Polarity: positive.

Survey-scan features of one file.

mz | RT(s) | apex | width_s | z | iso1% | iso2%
385.916 | 43 | 4.8e1 | 3 | - | - | -
597.814 | 43 | 4.4e1 | 2 | - | - | -
153.031 | 43 | 3.9e1 | 3 | - | - | -
129.981 | 43 | 3.3e1 | 3 | - | - | -
102.971 | 43 | 3.1e1 | 4 | - | - | -
130.966 | 43 | 8.9e1 | 5 | - | - | -
529.857 | 43 | 8.8e1 | 3 | - | - | -
384.922 | 43 | 8.5e1 | 4 | - | - | -
512.876 | 43 | 8.1e1 | 4 | - | - | -
427.893 | 43 | 7.6e1 | 4 | - | - | -
772.776 | 43 | 7.4e1 | 3 | - | - | -
615.821 | 43 | 6.3e1 | 4 | - | - | -
598.827 | 43 | 6.3e1 | 3 | - | - | -
800.776 | 43 | 6.1e1 | 3 | - | - | -
759.765 | 43 | 6.0e1 | 2 | - | - | -
661.802 | 43 | 5.7e1 | 4 | - | - | -
617.809 | 43 | 5.7e1 | 3 | - | - | -
541.864 | 43 | 5.6e1 | 4 | - | - | -
482.842 | 43 | 5.6e1 | 4 | - | - | -
776.754 | 43 | 5.4e1 | 4 | - | - | -
712.781 | 43 | 5.4e1 | 3 | - | - | -
806.757 | 43 | 5.3e1 | 3 | - | - | -
623.802 | 43 | 5.0e1 | 3 | - | - | -
622.805 | 43 | 5.0e1 | 4 | - | - | -
748.763 | 43 | 4.9e1 | 3 | - | - | -
884.726 | 43 | 4.9e1 | 3 | - | - | -
827.749 | 43 | 4.5e1 | 2 | - | - | -
724.777 | 43 | 4.4e1 | 3 | - | - | -
891.718 | 43 | 2.9e1 | 3 | - | - | -
674.803 | 44 | 9.7e1 | 4 | - | - | -
575.823 | 44 | 9.4e1 | 4 | - | - | -
689.791 | 44 | 9.1e1 | 3 | - | - | -
676.792 | 44 | 8.8e1 | 4 | - | - | -
656.851 | 44 | 8.2e1 | 3 | - | - | -
428.892 | 44 | 8.1e1 | 4 | - | - | -
690.787 | 44 | 7.8e1 | 3 | 1 | 64 | 87
592.805 | 44 | 7.6e1 | 4 | - | - | -
832.749 | 44 | 7.2e1 | 5 | - | - | -
542.869 | 44 | 6.9e1 | 3 | - | - | -
466.859 | 44 | 6.4e1 | 3 | - | - | -
185.959 | 44 | 6.3e1 | 3 | - | - | -
762.752 | 44 | 6.1e1 | 4 | - | - | -
152.037 | 44 | 6.1e1 | 5 | - | - | -
825.742 | 44 | 6.0e1 | 3 | - | - | -
774.776 | 44 | 5.9e1 | 3 | - | - | -
739.772 | 44 | 5.7e1 | 3 | - | - | -
803.753 | 44 | 5.7e1 | 3 | - | - | -
764.764 | 44 | 5.7e1 | 4 | 1 | 74 | 74
145.018 | 44 | 5.6e1 | 4 | - | - | -
110.678 | 44 | 5.5e1 | 3 | - | - | -
637.803 | 44 | 5.5e1 | 4 | - | - | -
733.770 | 44 | 5.3e1 | 3 | - | - | -
697.772 | 44 | 5.3e1 | 4 | - | - | -
726.768 | 44 | 5.2e1 | 3 | - | - | -
202.929 | 44 | 5.2e1 | 3 | - | - | -
767.758 | 44 | 5.2e1 | 3 | - | - | -
126.991 | 44 | 5.2e1 | 4 | - | - | -
834.745 | 44 | 5.1e1 | 3 | - | - | -
698.781 | 44 | 5.0e1 | 3 | - | - | -
110.766 | 44 | 5.0e1 | 3 | - | - | -
731.785 | 44 | 5.0e1 | 4 | - | - | -
836.743 | 44 | 4.8e1 | 3 | - | - | -
821.749 | 44 | 4.7e1 | 3 | - | - | -
594.813 | 44 | 4.6e1 | 3 | - | - | -
780.749 | 44 | 4.6e1 | 3 | - | - | -
707.786 | 44 | 4.5e1 | 3 | - | - | -
849.727 | 44 | 4.5e1 | 3 | - | - | -
258.991 | 44 | 4.4e1 | 4 | - | - | -
751.763 | 44 | 4.4e1 | 3 | - | - | -
874.740 | 44 | 4.1e1 | 3 | - | - | -
930.716 | 44 | 4.0e1 | 3 | - | - | -
837.735 | 44 | 3.8e1 | 3 | - | - | -
548.827 | 44 | 3.8e1 | 4 | - | - | -
156.015 | 44 | 3.5e1 | 3 | - | - | -
577.822 | 44 | 3.5e1 | 2 | - | - | -
559.841 | 44 | 9.9e1 | 4 | - | - | -
816.760 | 44 | 9.7e1 | 3 | - | - | -
660.814 | 44 | 9.6e1 | 4 | - | - | -
606.815 | 44 | 9.5e1 | 4 | - | - | -
659.809 | 44 | 8.6e1 | 4 | - | - | -
462.845 | 44 | 8.2e1 | 4 | - | - | -
170.065 | 44 | 7.7e1 | 4 | - | - | -
760.773 | 44 | 7.1e1 | 3 | - | - | -
645.810 | 44 | 7.0e1 | 4 | - | - | -
804.754 | 44 | 6.5e1 | 3 | - | - | -
746.772 | 44 | 6.4e1 | 3 | - | - | -
732.767 | 44 | 5.4e1 | 3 | - | - | -
682.789 | 44 | 5.4e1 | 2 | - | - | -
946.715 | 44 | 5.0e1 | 3 | - | - | -
683.786 | 44 | 5.0e1 | 3 | - | - | -
860.736 | 44 | 4.9e1 | 4 | - | - | -
919.714 | 44 | 4.8e1 | 2 | - | - | -
755.763 | 44 | 4.7e1 | 2 | - | - | -
815.756 | 44 | 4.7e1 | 4 | - | - | -
797.755 | 44 | 4.5e1 | 3 | - | - | -
624.810 | 44 | 4.2e1 | 3 | - | - | -
835.734 | 44 | 4.2e1 | 4 | - | - | -
753.771 | 44 | 4.2e1 | 4 | - | - | -
908.706 | 44 | 3.2e1 | 4 | - | - | -
215.919 | 45 | 8.0e1 | 4 | - | - | -
730.777 | 45 | 5.7e1 | 4 | - | - | -
734.750 | 45 | 5.7e1 | 4 | - | - | -
678.794 | 45 | 5.6e1 | 4 | - | - | -
711.772 | 45 | 5.3e1 | 4 | - | - | -
796.749 | 45 | 5.0e1 | 3 | - | - | -
902.725 | 45 | 4.9e1 | 3 | - | - | -
846.734 | 45 | 4.2e1 | 3 | - | - | -
847.739 | 45 | 3.6e1 | 4 | - | - | -
146.165 | 45 | 8.8e1 | 3 | - | - | -
1028.504 | 47 | 9.7e1 | 4 | - | - | -
574.748 | 47 | 9.4e1 | 2 | - | - | -
1414.326 | 47 | 9.7e1 | 3 | - | - | -
1066.486 | 47 | 9.7e1 | 2 | - | - | -
1336.354 | 48 | 1.0e2 | 3 | - | - | -
1128.439 | 48 | 1.0e2 | 3 | - | - | -
1210.409 | 48 | 9.8e1 | 3 | - | - | -
1378.336 | 48 | 9.4e1 | 3 | - | - | -
1338.364 | 48 | 9.0e1 | 3 | - | - | -
1212.419 | 48 | 8.8e1 | 4 | - | - | -
1314.359 | 48 | 8.5e1 | 3 | - | - | -
1064.484 | 48 | 8.5e1 | 3 | - | - | -
1354.346 | 48 | 8.3e1 | 3 | - | - | -
1412.318 | 48 | 8.3e1 | 3 | - | - | -
1356.353 | 48 | 7.9e1 | 3 | - | - | -
1074.477 | 48 | 7.8e1 | 2 | - | - | -
1402.344 | 48 | 7.8e1 | 3 | - | - | -
1430.331 | 48 | 7.4e1 | 3 | - | - | -
1442.310 | 48 | 7.2e1 | 2 | - | - | -
1446.311 | 48 | 6.9e1 | 3 | - | - | -
1109.476 | 48 | 6.8e1 | 4 | - | - | -
1384.328 | 48 | 9.9e1 | 2 | - | - | -
1350.358 | 48 | 9.6e1 | 2 | 1 | 92 | 94
1416.320 | 48 | 9.3e1 | 4 | - | - | -
1012.519 | 48 | 8.3e1 | 6 | - | - | -
1380.333 | 48 | 8.3e1 | 2 | - | - | -
190.910 | 48 | 8.1e1 | 2 | - | - | -
1330.369 | 48 | 8.0e1 | 3 | - | - | -
1233.419 | 48 | 7.5e1 | 4 | - | - | -
1145.455 | 48 | 7.1e1 | 3 | - | - | -
1207.420 | 48 | 7.1e1 | 3 | - | - | -
1251.398 | 48 | 7.0e1 | 2 | - | - | -
1215.421 | 48 | 6.8e1 | 3 | - | - | -
985.518 | 48 | 6.7e1 | 3 | - | - | -
1400.354 | 48 | 6.5e1 | 5 | - | - | -
1131.469 | 49 | 8.6e1 | 3 | - | - | -
1096.493 | 49 | 8.1e1 | 4 | - | - | -
1025.506 | 49 | 7.7e1 | 4 | - | - | -
1069.483 | 49 | 7.7e1 | 3 | - | - | -
1301.401 | 49 | 7.6e1 | 4 | - | - | -
1335.372 | 49 | 9.8e1 | 3 | - | - | -
1083.486 | 49 | 8.5e1 | 4 | - | - | -
1113.496 | 49 | 7.0e1 | 4 | - | - | -
322.971 | 50 | 7.8e1 | 5 | - | - | -
1036.500 | 50 | 7.6e1 | 3 | - | - | -
916.607 | 50 | 6.0e1 | 3 | - | - | -
395.055 | 50 | 4.7e1 | 5 | - | - | -
120.066 | 51 | 6.5e1 | 4 | - | - | -
951.524 | 51 | 9.8e1 | 3 | - | - | -
102.054 | 51 | 8.4e1 | 6 | - | - | -
104.356 | 51 | 8.2e1 | 3 | - | - | -
223.971 | 51 | 7.6e1 | 3 | - | - | -
914.638 | 51 | 5.3e1 | 3 | - | - | -
970.586 | 51 | 5.1e1 | 4 | - | - | -
1053.554 | 51 | 4.5e1 | 3 | - | - | -
1142.481 | 51 | 4.4e1 | 3 | - | - | -
968.567 | 51 | 4.2e1 | 4 | - | - | -
463.824 | 51 | 4.2e1 | 3 | - | - | -
373.021 | 51 | 3.4e1 | 6 | - | - | -
252.975 | 52 | 6.5e1 | 4 | - | - | -
499.715 | 52 | 4.3e1 | 4 | - | - | -
681.633 | 52 | 3.6e1 | 2 | - | - | -
362.877 | 52 | 5.1e1 | 4 | - | - | -
214.839 | 52 | 4.8e1 | 4 | - | - | -
701.625 | 52 | 4.0e1 | 3 | - | - | -
110.010 | 52 | 3.3e1 | 4 | - | - | -
174.890 | 53 | 4.5e1 | 4 | - | - | -
680.921 | 53 | 2.7e1 | 3 | - | - | -
293.059 | 54 | 5.4e1 | 4 | - | - | -
281.046 | 54 | 5.2e1 | 6 | - | - | -
683.929 | 54 | 8.8e1 | 2 | - | - | -
247.043 | 55 | 6.1e1 | 6 | - | - | -
264.017 | 55 | 5.4e1 | 6 | - | - | -
249.033 | 55 | 8.1e1 | 7 | - | - | -
717.862 | 55 | 7.0e1 | 3 | - | - | -
991.985 | 55 | 6.4e1 | 5 | - | - | -
265.011 | 55 | 6.0e1 | 8 | - | - | -
605.014 | 55 | 3.7e1 | 7 | - | - | -
517.953 | 56 | 1.0e2 | 7 | - | - | -
989.966 | 56 | 5.8e1 | 5 | - | - | -
120.064 | 56 | 5.2e1 | 7 | - | - | -
279.035 | 56 | 3.3e1 | 3 | - | - | -
335.064 | 56 | 2.8e1 | 5 | - | - | -
527.977 | 56 | 7.9e1 | 5 | - | - | -
344.081 | 56 | 7.0e1 | 7 | - | - | -
149.933 | 56 | 2.7e1 | 6 | - | - | -
157.012 | 56 | 2.5e1 | 7 | - | - | -
177.041 | 57 | 1.0e2 | 7 | - | - | -
490.015 | 57 | 4.4e1 | 3 | - | - | -
189.037 | 57 | 3.9e1 | 7 | - | - | -
515.090 | 57 | 3.1e1 | 7 | - | - | -
555.125 | 57 | 6.5e1 | 3 | - | - | -
348.047 | 57 | 5.4e1 | 3 | - | - | -
134.045 | 57 | 5.1e1 | 14 | - | - | -
210.061 | 57 | 3.6e1 | 4 | - | - | -
147.931 | 57 | 3.5e1 | 10 | - | - | -
745.130 | 58 | 9.0e1 | 5 | - | - | -
856.073 | 58 | 7.8e1 | 6 | - | - | -
460.197 | 58 | 7.4e1 | 3 | - | - | -
141.017 | 58 | 6.6e1 | 5 | - | - | -
938.989 | 58 | 5.1e1 | 6 | - | - | -
557.114 | 58 | 4.9e1 | 6 | - | - | -
179.050 | 58 | 4.7e1 | 6 | - | - | -
627.997 | 58 | 4.4e1 | 7 | - | - | -
858.065 | 58 | 4.4e1 | 4 | - | - | -
801.053 | 58 | 3.9e1 | 3 | - | - | -
842.069 | 58 | 3.9e1 | 6 | - | - | -
841.072 | 58 | 3.6e1 | 6 | - | - | -
149.022 | 58 | 2.8e1 | 12 | - | - | -
182.030 | 58 | 7.9e1 | 3 | - | - | -
1018.128 | 58 | 6.4e1 | 6 | - | - | -
871.041 | 58 | 5.2e1 | 5 | - | - | -
496.987 | 58 | 4.8e1 | 5 | - | - | -
462.178 | 58 | 4.8e1 | 6 | - | - | -
961.962 | 58 | 4.2e1 | 5 | - | - | -
975.979 | 58 | 4.0e1 | 4 | - | - | -
118.030 | 58 | 3.7e1 | 5 | - | - | -
676.013 | 58 | 3.5e1 | 3 | - | - | -
671.015 | 58 | 3.3e1 | 6 | - | - | -
1019.116 | 58 | 3.2e1 | 3 | - | - | -
504.162 | 58 | 3.0e1 | 5 | - | - | -
233.999 | 59 | 9.6e1 | 7 | - | - | -
840.085 | 59 | 9.5e1 | 3 | - | - | -
505.146 | 59 | 9.1e1 | 3 | - | - | -
438.048 | 59 | 8.9e1 | 3 | - | - | -
819.103 | 59 | 8.8e1 | 5 | 1 | 71 | -
652.217 | 59 | 7.7e1 | 6 | - | - | -
664.112 | 59 | 7.5e1 | 7 | - | - | -
822.072 | 59 | 7.4e1 | 3 | - | - | -
380.074 | 59 | 6.8e1 | 6 | - | - | -
256.078 | 59 | 6.4e1 | 4 | - | - | -
804.118 | 59 | 6.4e1 | 4 | - | - | -
377.044 | 59 | 6.3e1 | 4 | - | - | -
132.046 | 59 | 6.1e1 | 4 | - | - | -
954.000 | 59 | 6.1e1 | 5 | - | - | -
325.071 | 59 | 6.0e1 | 4 | - | - | -
584.120 | 59 | 5.8e1 | 7 | - | - | -
527.138 | 59 | 5.4e1 | 3 | - | - | -
704.043 | 59 | 5.2e1 | 6 | - | - | -
965.969 | 59 | 5.0e1 | 4 | - | - | -
795.138 | 59 | 4.6e1 | 4 | - | - | -
128.051 | 59 | 4.5e1 | 6 | - | - | -
337.079 | 59 | 4.2e1 | 4 | - | - | -
498.991 | 59 | 3.9e1 | 4 | - | - | -
127.037 | 59 | 3.6e1 | 4 | - | - | -
839.075 | 59 | 8.3e1 | 4 | - | - | -
482.101 | 59 | 8.1e1 | 4 | - | - | -
494.978 | 59 | 7.1e1 | 3 | - | - | -
479.980 | 59 | 6.3e1 | 5 | - | - | -
922.999 | 59 | 5.2e1 | 4 | - | - | -
700.026 | 59 | 4.5e1 | 7 | - | - | -
824.073 | 59 | 4.3e1 | 3 | - | - | -
124.038 | 59 | 4.1e1 | 4 | - | - | -
702.030 | 59 | 4.0e1 | 4 | - | - | -
400.050 | 59 | 3.8e1 | 4 | - | - | -
718.023 | 59 | 3.8e1 | 7 | - | - | -
665.959 | 59 | 3.6e1 | 5 | - | - | -
275.994 | 59 | 3.2e1 | 3 | - | - | -
919.040 | 59 | 3.2e1 | 5 | - | - | -
674.021 | 59 | 3.2e1 | 6 | - | - | -
688.013 | 59 | 2.9e1 | 3 | - | - | -
641.036 | 59 | 2.5e1 | 5 | - | - | -
460.023 | 60 | 9.2e1 | 8 | - | - | -
1069.935 | 60 | 2.4e1 | 3 | - | - | -
184.018 | 60 | 6.6e1 | 8 | - | - | -
304.148 | 60 | 4.9e1 | 11 | - | - | -
129.021 | 60 | 4.5e1 | 4 | - | - | -
596.910 | 60 | 3.9e1 | 2 | - | - | -
720.949 | 61 | 3.3e1 | 6 | - | - | -
531.055 | 61 | 2.9e1 | 4 | - | - | -
348.056 | 61 | 2.5e1 | 3 | - | - | -
662.913 | 62 | 2.5e1 | 4 | - | - | -
411.003 | 63 | 3.2e1 | 8 | - | - | -
445.043 | 63 | 2.9e1 | 12 | - | - | -
232.983 | 63 | 2.7e1 | 2 | - | - | -
201.971 | 63 | 7.1e1 | 5 | - | - | -
289.978 | 64 | 4.3e1 | 9 | - | - | -
160.950 | 64 | 4.3e1 | 5 | - | - | -
247.043 | 64 | 2.4e1 | 7 | - | - | -
271.970 | 64 | 5.4e1 | 4 | - | - | -
281.047 | 64 | 4.5e1 | 7 | - | - | -
531.059 | 64 | 4.1e1 | 2 | - | - | -
160.948 | 64 | 3.4e1 | 9 | - | - | -
169.974 | 64 | 2.9e1 | 2 | - | - | -
149.930 | 65 | 3.2e1 | 6 | - | - | -
127.038 | 65 | 2.5e1 | 8 | - | - | -
100.507 | 65 | 2.4e1 | 6 | - | - | -
533.062 | 65 | 7.3e1 | 14 | - | - | -
384.837 | 65 | 2.9e1 | 3 | - | - | -
508.858 | 65 | 2.4e1 | 4 | - | - | -
380.838 | 66 | 3.0e1 | 6 | - | - | -
140.993 | 66 | 8.2e1 | 5 | - | - | -
186.979 | 67 | 8.2e1 | 8 | - | - | -
452.850 | 67 | 3.8e1 | 3 | - | - | -
142.962 | 67 | 3.0e1 | 5 | - | - | -
126.968 | 67 | 2.7e1 | 6 | - | - | -
147.954 | 67 | 2.7e1 | 5 | - | - | -
128.949 | 67 | 5.2e1 | 5 | - | - | -
232.975 | 67 | 3.6e1 | 4 | - | - | -
147.075 | 67 | 3.2e1 | 8 | - | - | -
243.969 | 67 | 3.1e1 | 11 | - | - | -
187.982 | 68 | 3.9e1 | 8 | - | - | -
247.039 | 68 | 3.6e1 | 8 | - | - | -
149.933 | 68 | 3.4e1 | 6 | - | - | -
203.969 | 68 | 3.2e1 | 9 | - | - | -
190.950 | 69 | 4.5e1 | 7 | - | - | -
149.930 | 69 | 3.2e1 | 5 | - | - | -
187.936 | 69 | 3.0e1 | 7 | - | - | -
394.989 | 69 | 2.9e1 | 5 | - | - | -
157.006 | 69 | 2.4e1 | 8 | - | - | -
309.091 | 69 | 2.3e1 | 5 | - | - | -
277.969 | 70 | 8.9e1 | 7 | - | - | -
172.976 | 70 | 5.7e1 | 16 | - | - | -
142.988 | 70 | 5.0e1 | 5 | - | - | -
169.975 | 70 | 5.0e1 | 10 | - | - | -
317.964 | 70 | 4.5e1 | 7 | - | - | -
449.844 | 70 | 3.8e1 | 4 | - | - | -
157.013 | 70 | 3.3e1 | 4 | - | - | -
238.949 | 70 | 8.1e1 | 7 | - | - | -
398.984 | 70 | 4.6e1 | 10 | - | - | -
250.966 | 70 | 4.5e1 | 7 | - | - | -
450.841 | 70 | 3.9e1 | 7 | - | - | -
454.843 | 70 | 3.8e1 | 7 | - | - | -
446.846 | 70 | 3.6e1 | 7 | - | - | -
380.968 | 70 | 2.5e1 | 6 | - | - | -
321.958 | 71 | 7.2e1 | 4 | - | - | -
452.843 | 71 | 5.6e1 | 5 | - | - | -
185.973 | 71 | 5.3e1 | 10 | - | - | -
450.850 | 71 | 4.8e1 | 5 | - | - | -
190.947 | 71 | 4.2e1 | 6 | - | - | -
451.843 | 71 | 3.8e1 | 6 | - | - | -
335.976 | 71 | 2.9e1 | 4 | - | - | -
171.970 | 71 | 2.8e1 | 11 | - | - | -
357.954 | 71 | 2.7e1 | 4 | - | - | -
275.974 | 71 | 2.4e1 | 5 | - | - | -
396.984 | 71 | 9.9e1 | 5 | - | - | -
448.841 | 71 | 4.4e1 | 8 | - | - | -
149.022 | 72 | 2.6e1 | 5 | - | - | -
126.970 | 72 | 2.5e1 | 4 | - | - | -
227.979 | 73 | 3.4e1 | 8 | - | - | -
142.962 | 73 | 3.1e1 | 4 | - | - | -
160.953 | 73 | 2.4e1 | 4 | - | - | -
182.967 | 73 | 7.2e1 | 11 | - | - | -
201.967 | 73 | 4.3e1 | 4 | - | - | -
188.969 | 73 | 3.7e1 | 3 | - | - | -
161.970 | 73 | 2.9e1 | 4 | - | - | -
310.971 | 74 | 3.1e1 | 7 | - | - | -
366.973 | 74 | 6.8e1 | 4 | - | - | -
116.953 | 74 | 4.4e1 | 13 | - | - | -
408.986 | 74 | 3.5e1 | 5 | - | - | -
543.128 | 74 | 2.9e1 | 5 | - | - | -
157.974 | 74 | 2.8e1 | 6 | - | - | -
273.975 | 75 | 7.9e1 | 4 | - | - | -
281.048 | 75 | 7.7e1 | 22 | - | - | -
275.970 | 75 | 3.4e1 | 8 | - | - | -
280.959 | 75 | 3.3e1 | 3 | - | - | -
271.969 | 75 | 9.0e1 | 8 | - | - | -
201.972 | 75 | 3.9e1 | 4 | - | - | -
282.049 | 75 | 2.7e1 | 3 | - | - | -
185.980 | 76 | 4.6e1 | 5 | - | - | -
125.967 | 76 | 3.5e1 | 4 | - | - | -
381.836 | 76 | 2.5e1 | 9 | - | - | -
182.963 | 76 | 7.9e1 | 8 | - | - | -
147.940 | 76 | 5.3e1 | 10 | - | - | -
238.949 | 76 | 3.7e1 | 3 | - | - | -
297.080 | 77 | 9.0e1 | 43 | - | - | -
298.080 | 77 | 3.5e1 | 9 | - | - | -
103.962 | 77 | 2.7e1 | 9 | - | - | -
227.982 | 77 | 2.6e1 | 7 | - | - | -
100.965 | 77 | 2.4e1 | 7 | - | - | -
126.969 | 77 | 2.4e1 | 11 | - | - | -
114.956 | 77 | 9.7e1 | 23 | - | - | -
158.962 | 77 | 7.7e1 | 9 | - | - | -
128.951 | 77 | 6.4e1 | 28 | - | - | -
227.975 | 77 | 2.7e1 | 11 | - | - | -
223.062 | 78 | 4.0e1 | 17 | - | - | -
125.963 | 78 | 3.9e1 | 5 | - | - | -
383.839 | 78 | 3.7e1 | 21 | - | - | -
243.971 | 78 | 6.9e1 | 6 | - | - | -
382.035 | 78 | 4.4e1 | 3 | - | - | -
149.936 | 78 | 3.9e1 | 10 | - | - | -
241.967 | 78 | 3.1e1 | 5 | - | - | -
130.084 | 79 | 1.0e2 | 2 | - | - | -
277.029 | 79 | 9.9e1 | 11 | - | - | -
396.987 | 79 | 9.3e1 | 4 | - | - | -
182.030 | 79 | 8.6e1 | 2 | - | - | -
483.949 | 79 | 5.2e1 | 2 | - | - | -
171.989 | 79 | 4.7e1 | 4 | - | - | -
340.995 | 79 | 4.4e1 | 3 | - | - | -
348.071 | 79 | 8.0e1 | 3 | - | - | -
326.982 | 79 | 2.7e1 | 3 | - | - | -
